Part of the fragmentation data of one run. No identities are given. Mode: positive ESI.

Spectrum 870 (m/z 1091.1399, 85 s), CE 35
109.0742  48%;
110.0528  53%;
129.0889  51%;
130.0996  53%;
156.8941  72%;
170.9319  59%;
171.0755  100%;
176.0993  63%;
187.0920  62%;
222.2738  68%;
269.0427  65%;
340.7661  71%;
397.8659  86%;
399.1089  79%;
472.7143  82%;
485.8260  76%;
498.0211  83%;
678.3078  82%

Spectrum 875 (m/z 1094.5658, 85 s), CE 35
105.8776  50%;
105.9383  41%;
109.9804  43%;
120.0886  56%;
143.0812  70%;
169.8656  64%;
171.0766  100%;
176.1981  71%;
329.8997  75%;
331.1301  85%;
615.6884  92%;
848.8275  79%

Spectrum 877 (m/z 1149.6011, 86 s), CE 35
112.8412  33%;
126.9214  41%;
133.0855  46%;
171.0760  53%;
217.2085  54%;
231.2884  53%;
289.9947  52%;
395.9781  57%;
653.3687  67%;
1125.0201  90%;
1149.5958  100%

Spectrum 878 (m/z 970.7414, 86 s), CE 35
108.0606  54%;
113.0845  67%;
131.8629  73%;
161.8718  79%;
178.9048  76%;
187.9890  88%;
196.0101  84%;
202.8826  78%;
233.2911  89%;
261.2205  100%;
280.2700  96%;
365.7546  87%;
408.8364  95%;
617.5092  97%

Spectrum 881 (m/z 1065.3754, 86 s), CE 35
115.0488  55%;
132.9663  53%;
143.0822  66%;
150.1151  62%;
254.9930  76%;
326.8264  76%;
332.1271  77%;
410.4073  79%;
495.8729  88%;
929.0589  87%;
1050.3185  92%;
1057.0551  100%

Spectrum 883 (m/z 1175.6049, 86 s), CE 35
132.1705  45%;
159.0909  53%;
162.8068  44%;
171.0760  92%;
186.2247  46%;
254.8913  60%;
270.2173  63%;
328.2495  73%;
427.0018  63%;
436.2343  64%;
497.2207  58%;
520.4420  61%;
579.2647  73%;
1175.6123  100%

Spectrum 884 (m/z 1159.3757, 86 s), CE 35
107.9430  55%;
155.0806  67%;
159.0406  60%;
163.9007  63%;
171.0764  100%;
195.8981  72%;
200.2347  81%;
201.2171  90%;
274.7029  76%;
277.0838  75%;
290.9651  83%;
389.4350  86%

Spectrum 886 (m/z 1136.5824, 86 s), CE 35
111.8402  39%;
119.8884  43%;
142.9378  56%;
171.0759  100%;
201.8314  52%;
202.8518  60%;
315.8995  68%;
390.3525  68%;
1121.5442  97%

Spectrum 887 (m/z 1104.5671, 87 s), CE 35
140.8836  63%;
143.0809  88%;
174.8488  73%;
204.0023  70%;
213.1940  77%;
267.8347  92%;
446.3102  86%;
1088.5452  100%

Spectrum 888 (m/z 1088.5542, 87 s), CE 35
122.8832  50%;
188.8396  67%;
197.9811  75%;
227.7583  65%;
595.2087  83%;
659.6079  88%;
928.3768  100%

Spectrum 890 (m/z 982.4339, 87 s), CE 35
103.9645  62%;
130.9288  73%;
135.0783  74%;
144.1887  73%;
146.9109  75%;
177.1123  84%;
252.9841  89%;
326.3355  83%;
433.0492  95%;
525.0154  92%;
873.0153  100%

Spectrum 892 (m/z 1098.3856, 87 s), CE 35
106.9308  42%;
111.0082  41%;
114.1563  43%;
133.0857  43%;
143.0811  65%;
171.0757  100%;
226.1181  77%;
231.2730  55%;
240.7444  63%;
288.1692  57%;
410.3271  65%;
752.7137  60%;
767.5182  66%

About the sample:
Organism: Homo sapiens
MS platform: Obitrap ID-X Tribrid
Method: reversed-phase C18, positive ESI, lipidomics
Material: tibial bone
Time: 2-10 days (fresh, pre-placement)
Decomposition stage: Fresh
Clinical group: deceased body donor
Data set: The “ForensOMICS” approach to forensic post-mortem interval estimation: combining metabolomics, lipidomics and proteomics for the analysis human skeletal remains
